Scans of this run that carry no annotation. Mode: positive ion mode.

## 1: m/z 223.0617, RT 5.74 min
223.062 / 100; 200.970 / 66; 155.971 / 23; 159.944 / 21; 195.159 / 21; 177.954 / 21; 203.111 / 20; 141.914 / 19; 151.096 / 17; 170.950 / 17; 210.007 / 17; 156.971 / 16; 209.027 / 16; 181.924 / 15; 207.039 / 14; 180.959 / 13; 208.027 / 13

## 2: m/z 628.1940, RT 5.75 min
371.101 / 100; 355.068 / 79; 223.063 / 45; 372.100 / 38; 297.082 / 26; 445.122 / 24; 299.059 / 23; 373.101 / 22; 281.051 / 15; 356.070 / 13; 446.124 / 12; 359.029 / 12; 224.062 / 12; 429.090 / 12; 225.047 / 11; 285.021 / 10; 357.072 / 9; 374.100 / 7

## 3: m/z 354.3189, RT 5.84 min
331.303 / 100; 354.320 / 51; 313.294 / 47; 332.309 / 21; 145.104 / 13; 117.069 / 11; 121.062 / 10; 308.833 / 9; 314.291 / 8; 99.058 / 7; 101.037 / 7; 333.915 / 7; 140.145 / 7; 141.159 / 7; 97.093 / 6; 89.030 / 6; 197.143 / 6; 331.747 / 5

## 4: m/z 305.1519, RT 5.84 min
305.155 / 100; 282.891 / 10; 303.139 / 7; 234.881 / 6; 280.899 / 6; 236.897 / 6; 262.888 / 5; 303.180 / 5; 168.972 / 5; 151.096 / 4; 280.848 / 4; 300.911 / 4; 235.889 / 3

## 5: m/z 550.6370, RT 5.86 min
550.630 / 100; 548.910 / 4; 379.283 / 4; 261.248 / 3; 298.343 / 3; 490.205 / 3; 308.225 / 3; 488.701 / 3; 529.445 / 3; 534.611 / 3; 403.795 / 3; 236.988 / 3; 392.862 / 3; 547.459 / 3; 391.275 / 3; 506.964 / 3; 513.716 / 3; 534.966 / 3

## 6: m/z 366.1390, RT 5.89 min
366.138 / 100; 97.096 / 18; 145.021 / 16; 111.059 / 16; 115.956 / 13; 215.056 / 13; 364.176 / 11; 364.208 / 10; 169.083 / 10; 348.303 / 10; 133.971 / 9; 240.883 / 9; 275.927 / 9; 310.842 / 9; 281.108 / 8

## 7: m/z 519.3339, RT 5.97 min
459.301 / 100; 347.181 / 34; 403.244 / 32; 291.108 / 21; 481.284 / 15; 404.257 / 14; 460.311 / 14; 235.048 / 13; 337.104 / 5; 405.199 / 5; 457.810 / 5; 482.288 / 4; 405.238 / 4; 475.140 / 4; 477.199 / 4; 107.963 / 4; 292.098 / 4; 378.093 / 4

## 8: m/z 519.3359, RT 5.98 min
347.175 / 100; 403.237 / 82; 459.300 / 61; 348.185 / 25; 460.319 / 23; 517.374 / 22; 291.120 / 20; 404.251 / 19; 235.055 / 14; 281.191 / 13; 452.703 / 10; 271.321 / 10; 183.007 / 9; 291.167 / 9; 459.789 / 9; 516.218 / 9; 276.042 / 8; 297.128 / 8

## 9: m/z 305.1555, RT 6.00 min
305.155 / 100; 280.900 / 18; 303.130 / 9; 262.890 / 9; 299.897 / 9; 228.878 / 6; 282.896 / 5; 282.170 / 4; 74.957 / 4; 192.913 / 4; 244.893 / 4; 168.033 / 3; 303.106 / 3; 303.172 / 3; 234.885 / 3; 218.898 / 3; 303.270 / 3; 227.958 / 3

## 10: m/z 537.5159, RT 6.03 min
282.279 / 100; 299.305 / 69; 281.295 / 30; 283.283 / 23; 300.308 / 11; 471.803 / 4; 489.804 / 3

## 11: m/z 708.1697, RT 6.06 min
708.172 / 100; 373.100 / 24; 299.058 / 18; 371.104 / 9; 357.071 / 8; 227.044 / 8; 448.116 / 7; 265.835 / 7; 360.038 / 7; 167.049 / 7; 375.104 / 6; 372.103 / 6; 115.952 / 5; 301.062 / 5; 432.089 / 5; 432.113 / 5; 449.111 / 4; 558.275 / 4

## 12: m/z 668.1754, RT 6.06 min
429.089 / 100; 239.092 / 61; 355.070 / 60; 359.030 / 54; 431.087 / 36; 361.037 / 33; 149.041 / 27; 430.094 / 26; 360.022 / 25; 299.065 / 25; 295.108 / 24; 342.019 / 20; 355.113 / 19; 356.065 / 19; 225.041 / 17; 300.061 / 17; 341.019 / 17; 643.584 / 17

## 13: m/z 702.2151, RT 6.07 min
371.102 / 100; 355.071 / 54; 445.123 / 42; 429.091 / 35; 299.058 / 30; 223.060 / 29; 372.101 / 28; 373.097 / 23; 446.120 / 22; 297.082 / 19; 356.072 / 18; 447.118 / 15; 281.054 / 14; 430.094 / 13; 224.058 / 13; 359.031 / 11; 225.043 / 10; 431.094 / 9

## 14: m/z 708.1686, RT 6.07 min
708.167 / 100; 374.101 / 11; 356.076 / 9; 448.114 / 8; 355.063 / 8; 357.065 / 8; 224.064 / 7; 299.063 / 7; 287.001 / 5; 358.072 / 5; 365.128 / 4; 225.046 / 4; 372.097 / 4; 446.111 / 4; 447.121 / 4; 586.991 / 4; 373.106 / 4; 282.048 / 4

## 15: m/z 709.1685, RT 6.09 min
707.170 / 100; 709.169 / 60; 365.137 / 9; 366.139 / 8; 429.089 / 6; 337.084 / 5; 374.089 / 5; 462.754 / 5; 140.068 / 5; 373.111 / 5; 644.832 / 5; 227.064 / 5; 181.082 / 4; 672.958 / 4; 213.978 / 4; 352.869 / 4; 514.152 / 4; 537.303 / 4

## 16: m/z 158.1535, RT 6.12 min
115.960 / 100; 117.958 / 31; 103.083 / 27; 147.948 / 24; 130.082 / 13

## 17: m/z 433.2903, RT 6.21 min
164.979 / 100; 267.096 / 95; 206.199 / 76; 137.961 / 47; 349.115 / 47; 431.206 / 47; 149.019 / 46; 428.826 / 46; 85.088 / 44; 349.208 / 41; 281.106 / 39; 244.015 / 37; 359.931 / 37; 139.108 / 36; 247.007 / 36; 336.193 / 36; 387.797 / 36; 390.142 / 36

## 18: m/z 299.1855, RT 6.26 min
299.184 / 100; 253.170 / 13; 239.155 / 8; 209.045 / 8; 296.924 / 8; 265.179 / 8; 121.100 / 7; 297.288 / 7; 177.111 / 6; 283.171 / 6; 192.146 / 6; 256.917 / 5

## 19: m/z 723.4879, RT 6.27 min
663.457 / 100; 664.450 / 51; 607.388 / 36; 685.434 / 34; 495.268 / 30; 551.330 / 24; 665.463 / 21; 608.406 / 15; 552.327 / 11; 439.207 / 11; 440.213 / 9; 686.450 / 8; 664.401 / 8; 496.272 / 8; 503.108 / 7; 664.515 / 7; 663.929 / 6; 552.367 / 6

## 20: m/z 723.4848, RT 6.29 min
663.456 / 100; 664.458 / 67; 685.434 / 42; 551.321 / 33; 607.384 / 30; 608.393 / 27; 495.267 / 19; 665.452 / 13; 552.339 / 12; 609.384 / 9; 439.205 / 8; 496.269 / 8; 497.278 / 7; 361.276 / 6; 383.141 / 5; 407.044 / 5; 666.477 / 5; 347.875 / 5

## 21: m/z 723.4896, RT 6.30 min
663.456 / 100; 664.462 / 47; 607.391 / 41; 495.268 / 27; 551.326 / 26; 685.432 / 22; 608.400 / 21; 439.203 / 17; 552.336 / 10; 686.438 / 8; 665.455 / 7; 496.267 / 4; 609.398 / 4; 384.148 / 3; 440.213 / 3; 553.341 / 3

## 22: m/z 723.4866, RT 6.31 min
663.455 / 100; 664.457 / 44; 607.389 / 39; 551.329 / 29; 685.437 / 27; 495.267 / 25; 608.396 / 15; 439.202 / 13; 552.328 / 11; 665.458 / 10; 686.440 / 10; 496.270 / 5; 609.389 / 4; 383.138 / 3

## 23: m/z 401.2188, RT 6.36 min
352.679 / 100; 378.004 / 46; 399.307 / 28; 387.006 / 26; 367.999 / 24; 357.997 / 19; 278.082 / 19; 353.179 / 18; 360.198 / 17; 354.177 / 16; 305.989 / 12; 117.955 / 12; 345.668 / 12; 396.991 / 11; 353.677 / 11; 346.004 / 10; 390.204 / 10; 391.212 / 9

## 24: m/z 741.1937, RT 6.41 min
299.060 / 100; 503.107 / 60; 429.086 / 43; 355.070 / 33; 415.038 / 32; 300.063 / 31; 359.029 / 27; 504.112 / 23; 430.086 / 23; 239.092 / 22; 281.049 / 21; 301.061 / 21; 505.108 / 21; 221.082 / 17; 167.056 / 16; 431.085 / 14; 149.044 / 13; 225.045 / 13

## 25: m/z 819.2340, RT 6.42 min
371.102 / 100; 355.066 / 64; 503.109 / 46; 356.070 / 42; 299.059 / 42; 372.105 / 41; 445.120 / 33; 223.069 / 32; 446.122 / 28; 429.089 / 28; 447.123 / 24; 285.015 / 24; 432.083 / 23; 504.104 / 21; 149.046 / 17; 415.036 / 17; 505.101 / 17; 225.037 / 16

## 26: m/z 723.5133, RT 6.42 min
663.454 / 100; 664.457 / 44; 607.392 / 38; 551.328 / 27; 495.268 / 22; 685.437 / 20; 608.396 / 14; 665.464 / 13; 552.337 / 10; 439.201 / 8; 496.270 / 6; 383.143 / 5; 686.438 / 4; 440.202 / 4; 609.394 / 3

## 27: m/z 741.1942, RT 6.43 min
299.060 / 100; 503.108 / 66; 429.088 / 46; 359.027 / 39; 239.094 / 30; 415.038 / 29; 504.109 / 25; 300.061 / 25; 355.071 / 23; 505.105 / 23; 301.058 / 17; 281.050 / 16; 430.092 / 15; 167.052 / 14; 225.042 / 11; 344.979 / 11; 356.072 / 11; 431.090 / 10

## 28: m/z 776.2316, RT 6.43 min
371.101 / 100; 355.068 / 57; 299.059 / 41; 445.119 / 30; 372.106 / 27; 223.063 / 24; 359.028 / 24; 446.122 / 22; 373.099 / 19; 225.040 / 19; 776.231 / 18; 430.097 / 18; 429.091 / 17; 503.103 / 17; 356.066 / 14; 357.066 / 13; 281.043 / 12; 447.114 / 10

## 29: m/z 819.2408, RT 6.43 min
299.061 / 100; 371.102 / 68; 355.066 / 56; 503.108 / 56; 445.114 / 52; 373.097 / 38; 429.088 / 38; 223.067 / 32; 356.069 / 32; 281.049 / 26; 372.101 / 26; 431.085 / 25; 359.024 / 24; 415.034 / 24; 504.120 / 21; 430.087 / 20; 300.057 / 19; 285.006 / 19

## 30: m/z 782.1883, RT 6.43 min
782.188 / 100; 356.065 / 61; 373.101 / 51; 371.101 / 46; 355.068 / 46; 357.079 / 36; 448.113 / 36; 374.102 / 34; 223.061 / 33; 431.090 / 29; 372.112 / 27; 447.122 / 26; 357.055 / 25; 297.091 / 25; 445.128 / 23; 430.088 / 20; 300.068 / 20; 780.232 / 19

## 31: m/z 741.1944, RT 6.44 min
299.062 / 100; 429.089 / 55; 503.106 / 52; 504.112 / 43; 355.072 / 37; 359.026 / 35; 415.035 / 34; 239.093 / 31; 430.089 / 24; 300.064 / 23; 281.048 / 20; 301.057 / 19; 505.109 / 19; 225.046 / 15; 356.071 / 15; 147.064 / 13; 360.029 / 12; 167.052 / 11

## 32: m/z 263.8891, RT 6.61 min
262.135 / 100; 176.993 / 11; 235.892 / 8; 221.078 / 7; 244.888 / 7; 252.907 / 7; 218.900 / 7; 246.882 / 7; 240.879 / 6; 262.102 / 5; 191.887 / 5; 218.103 / 5; 227.916 / 5; 232.875 / 5; 219.874 / 4; 236.888 / 4; 245.878 / 4

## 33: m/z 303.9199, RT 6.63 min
280.899 / 100; 252.909 / 65; 254.898 / 40; 298.909 / 36; 234.898 / 35; 262.892 / 32; 264.878 / 30; 300.906 / 27; 243.882 / 26; 263.894 / 24; 263.917 / 21; 236.916 / 21; 235.893 / 19; 250.893 / 19; 279.907 / 19; 282.899 / 19; 299.912 / 19; 233.898 / 17

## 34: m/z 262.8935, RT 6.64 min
261.130 / 100; 215.881 / 3

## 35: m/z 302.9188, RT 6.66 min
280.900 / 100; 298.911 / 58; 252.902 / 30; 262.893 / 26; 234.892 / 22; 282.895 / 17; 268.901 / 15; 297.917 / 15; 252.875 / 14; 236.907 / 13; 211.890 / 12; 219.874 / 12; 278.897 / 11; 109.064 / 10; 246.142 / 10; 286.903 / 10; 301.151 / 9; 301.192 / 9

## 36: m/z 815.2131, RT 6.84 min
355.068 / 100; 239.093 / 37; 415.034 / 31; 301.056 / 26; 357.066 / 24; 577.127 / 18; 221.082 / 15; 504.102 / 15; 430.109 / 14; 503.110 / 13; 299.069 / 13; 359.030 / 12; 342.998 / 12; 431.086 / 11; 281.050 / 11; 344.969 / 10; 432.092 / 10; 356.070 / 10

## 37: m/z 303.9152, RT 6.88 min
280.899 / 100; 252.903 / 61; 234.895 / 59; 236.886 / 49; 281.899 / 34; 236.912 / 33; 254.889 / 23; 253.905 / 22; 229.963 / 22; 218.862 / 21; 233.884 / 19; 151.934 / 18; 238.904 / 18; 124.953 / 17; 282.275 / 16; 267.888 / 16; 282.908 / 15; 285.108 / 15

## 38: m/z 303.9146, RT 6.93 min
280.899 / 100; 252.908 / 72; 281.901 / 47; 262.892 / 45; 279.902 / 39; 244.889 / 37; 282.891 / 37; 234.896 / 30; 298.901 / 29; 239.892 / 28; 218.898 / 27; 232.883 / 27; 209.901 / 26; 298.941 / 25; 253.906 / 24; 300.903 / 24; 299.906 / 20; 228.894 / 20

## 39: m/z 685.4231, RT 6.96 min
625.382 / 100; 626.384 / 73; 569.327 / 35; 513.249 / 28; 457.186 / 22; 627.379 / 15; 642.964 / 9; 570.320 / 9; 647.374 / 9; 284.289 / 8; 330.832 / 8; 569.253 / 8; 622.038 / 7; 193.128 / 7; 240.111 / 7; 156.988 / 7; 443.243 / 7; 537.178 / 6

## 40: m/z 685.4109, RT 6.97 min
625.380 / 100; 626.381 / 56; 569.318 / 44; 513.252 / 41; 570.321 / 31; 647.364 / 15; 627.406 / 15; 401.131 / 14; 514.257 / 14; 345.065 / 12; 660.258 / 12; 457.194 / 11; 329.048 / 10; 338.096 / 10; 518.990 / 9; 113.056 / 9; 355.082 / 9; 594.547 / 9

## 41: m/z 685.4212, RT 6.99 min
625.381 / 100; 569.324 / 56; 626.384 / 36; 513.255 / 27; 337.110 / 24; 611.063 / 14; 401.134 / 10; 345.061 / 10; 474.082 / 10; 302.863 / 10; 457.195 / 10; 570.324 / 10; 279.862 / 8; 570.375 / 8; 256.858 / 8; 281.098 / 8; 514.240 / 8; 230.039 / 8

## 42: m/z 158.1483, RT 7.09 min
158.150 / 100; 115.959 / 19; 117.951 / 18; 76.927 / 7; 116.966 / 6; 104.928 / 5; 102.082 / 5; 93.950 / 5; 74.930 / 4

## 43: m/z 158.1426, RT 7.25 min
115.959 / 100; 133.962 / 44; 102.084 / 35; 116.967 / 24; 132.985 / 19

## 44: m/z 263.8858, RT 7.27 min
262.135 / 100; 252.915 / 21; 263.889 / 20; 254.903 / 15; 245.878 / 14; 258.881 / 13; 237.904 / 12; 239.887 / 12; 236.899 / 11; 211.902 / 11; 241.000 / 11; 197.969 / 10; 233.877 / 10; 209.900 / 8; 234.874 / 8; 117.949 / 8; 116.960 / 7; 213.901 / 7

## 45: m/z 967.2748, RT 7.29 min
429.089 / 100; 371.101 / 97; 355.069 / 78; 445.120 / 48; 372.100 / 38; 359.029 / 31; 356.073 / 29; 221.083 / 26; 373.109 / 26; 430.097 / 24; 431.083 / 24; 341.017 / 23; 357.065 / 23; 281.052 / 19; 299.057 / 19; 361.027 / 19; 446.115 / 19; 447.114 / 18

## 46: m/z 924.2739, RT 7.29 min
371.103 / 100; 355.071 / 86; 429.088 / 41; 356.066 / 41; 445.118 / 35; 285.011 / 27; 372.112 / 25; 359.029 / 24; 299.065 / 23; 446.120 / 22; 281.053 / 18; 297.085 / 17; 357.068 / 16; 431.090 / 15; 266.998 / 12; 225.065 / 12; 447.116 / 11; 430.087 / 10

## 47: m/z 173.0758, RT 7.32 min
173.076 / 100; 151.938 / 11; 133.929 / 10; 116.962 / 5; 166.954 / 4; 150.957 / 3; 114.088 / 3

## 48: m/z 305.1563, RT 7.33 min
305.159 / 100; 280.896 / 16; 234.889 / 10; 252.899 / 9; 300.904 / 8; 209.898 / 7; 283.896 / 7; 244.889 / 7; 264.880 / 6; 298.913 / 6; 262.887 / 5; 135.930 / 5; 282.901 / 5; 253.890 / 5; 191.884 / 4; 281.911 / 4; 209.795 / 4; 224.875 / 4

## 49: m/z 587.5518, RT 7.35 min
587.554 / 100; 586.051 / 17; 563.405 / 10; 505.181 / 8; 425.107 / 8; 229.134 / 8; 377.829 / 8; 299.045 / 7; 348.940 / 7; 567.938 / 7; 462.831 / 7; 264.852 / 6; 275.071 / 6; 393.186 / 6; 566.115 / 6; 584.435 / 6; 307.277 / 6; 422.839 / 6

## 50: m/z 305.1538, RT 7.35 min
305.156 / 100; 280.897 / 29; 262.888 / 14; 234.896 / 8; 264.884 / 8; 209.875 / 7; 303.135 / 6; 74.955 / 6; 282.892 / 6; 259.097 / 5; 298.912 / 5; 281.902 / 5; 178.975 / 5; 211.890 / 4; 250.890 / 4; 253.903 / 4; 189.993 / 4; 280.975 / 4

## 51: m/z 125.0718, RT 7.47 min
115.959 / 100; 116.967 / 32; 84.036 / 10; 118.962 / 9; 101.942 / 8; 102.951 / 7; 112.945 / 6; 110.951 / 6; 120.966 / 5; 117.946 / 5

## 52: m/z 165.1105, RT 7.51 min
165.110 / 100; 124.078 / 18; 148.082 / 15; 110.076 / 7; 123.084 / 7; 147.089 / 6; 107.053 / 5; 83.054 / 4; 118.941 / 4; 132.954 / 4; 149.092 / 4; 123.061 / 4; 111.076 / 4; 125.070 / 4; 84.075 / 3

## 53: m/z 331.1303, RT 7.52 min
331.130 / 100; 329.115 / 81; 299.068 / 42; 314.084 / 18; 226.875 / 16; 284.887 / 16; 149.060 / 15; 308.899 / 15; 286.881 / 14; 283.125 / 14; 300.068 / 11; 266.874 / 10; 84.957 / 9; 120.076 / 9; 148.063 / 9; 224.787 / 9; 255.103 / 9; 287.876 / 9

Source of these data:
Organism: Homo sapiens
MS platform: maXis
Material: urine
Clinical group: healthy
Study: DrugMetabolism
Accession: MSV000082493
